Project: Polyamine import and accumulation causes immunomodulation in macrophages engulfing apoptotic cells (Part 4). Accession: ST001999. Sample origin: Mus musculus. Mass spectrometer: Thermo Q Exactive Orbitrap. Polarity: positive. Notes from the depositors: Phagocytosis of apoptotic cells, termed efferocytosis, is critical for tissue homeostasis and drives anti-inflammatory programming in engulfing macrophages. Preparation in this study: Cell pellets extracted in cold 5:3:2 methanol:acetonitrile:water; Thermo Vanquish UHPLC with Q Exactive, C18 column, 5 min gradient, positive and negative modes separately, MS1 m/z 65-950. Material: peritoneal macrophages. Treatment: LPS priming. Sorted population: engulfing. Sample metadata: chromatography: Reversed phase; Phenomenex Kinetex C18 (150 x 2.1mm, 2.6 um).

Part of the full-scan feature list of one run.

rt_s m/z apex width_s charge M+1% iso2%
254 182.977 6.4e5 8 - - -
254 204.966 5.4e5 27 - - -
254 94.066 3.1e5 27 - - -
254 139.123 2.7e5 28 - - -
254 236.938 2.2e5 28 - - -
254 172.996 2.1e5 10 - - -
254 286.891 1.6e5 20 - - -
254 170.981 1.5e5 8 - - -
255 154.985 5.4e5 12 - - -
255 138.480 4.6e5 26 - - -
255 277.859 2.1e5 14 - - -
255 187.959 1.5e5 21 - - -
255 383.921 1.5e5 16 - - -
255 141.952 1.3e5 3 - - -
255 92.523 1.2e5 3 - - -
255 119.517 1.1e5 3 - - -
255 124.039 1.5e5 5 - - -
255 144.138 1.2e5 3 - - -
255 169.990 2.0e5 29 - - -
256 68.994 9.9e5 13 - - -
256 167.154 1.0e5 3 - - -
256 132.035 9.6e4 1 - - -
256 237.992 5.4e5 26 - - -
256 189.979 1.1e5 5 - - -
256 149.082 1.1e5 4 - - -
256 285.893 3.2e5 20 - - -
256 113.007 2.8e5 23 - - -
256 238.927 1.1e5 4 - - -
256 102.038 8.4e4 3 - - -
257 155.001 1.6e5 12 - - -
257 182.998 1.2e5 6 - - -
257 77.999 1.3e6 30 - - -
257 191.971 3.6e5 38 - - -
257 256.002 3.1e5 21 - - -
257 159.962 2.7e5 38 - - -
257 259.893 2.3e5 18 - - -
257 114.021 1.1e5 11 - - -
257 103.032 1.1e5 2 - - -
257 327.880 1.1e5 2 - - -
257 248.900 8.6e4 4 - - -
257 182.977 6.4e5 13 - - -
257 113.960 3.1e5 6 - - -
257 98.962 1.1e5 10 - - -
258 141.952 1.5e5 4 - - -
258 139.086 1.2e5 4 - - -
258 157.122 1.1e5 3 - - -
259 224.996 2.6e5 11 - - -
259 123.092 1.2e5 2 - - -
259 125.096 1.1e5 2 - - -
259 110.060 1.0e5 3 - - -
259 182.978 4.2e5 7 - - -
259 173.001 3.4e5 23 - - -
259 290.912 3.2e5 27 - - -
259 132.978 2.5e5 26 - - -
259 336.802 1.5e5 9 - - -
259 138.980 1.4e5 2 - - -
259 314.849 1.2e5 12 - - -
259 166.097 1.1e5 3 - - -
259 199.169 1.0e5 1 - - -
260 110.017 6.7e5 4 - - -
260 113.960 2.9e5 3 - - -
260 184.181 2.0e5 27 - - -
260 141.952 1.8e5 5 - - -
260 331.914 1.5e5 12 - - -
260 155.081 1.1e5 9 - - -
260 128.971 1.1e5 4 - - -
260 113.108 5.7e5 24 - - -
260 140.962 4.6e5 36 - - -
260 107.518 4.3e5 18 - - -
260 142.959 3.5e5 36 - - -
260 113.960 3.0e5 11 - - -
260 112.520 2.3e5 3 - - -
260 127.972 1.9e5 33 - - -
260 133.927 1.8e5 17 - - -
260 119.517 1.3e5 7 - - -
260 125.972 1.2e5 21 - - -
260 144.138 1.1e5 9 - - -
260 255.231 9.8e4 3 - - -
260 306.892 9.6e4 3 - - -
260 110.016 7.1e5 7 - - -
260 114.967 6.8e5 26 - - -
260 193.929 2.8e5 16 - - -
260 130.977 1.5e5 26 - - -
260 142.967 1.4e5 11 - - -
260 115.980 1.3e5 25 - - -
260 124.039 1.2e5 6 - - -
260 80.050 1.1e5 7 - - -
260 168.919 9.3e4 4 - - -
261 99.011 4.3e5 24 - - -
261 163.984 1.0e5 2 - - -
261 139.963 1.2e6 38 - - -
261 271.916 7.8e5 42 - - -
261 305.899 5.5e5 17 - - -
261 98.016 1.9e5 17 - - -
261 145.954 1.1e5 5 - - -
261 94.504 1.1e5 8 - - -
261 250.146 8.7e4 2 - - -
261 142.962 5.1e5 39 - - -
261 100.932 2.8e5 38 - - -
261 132.975 2.3e5 21 - - -
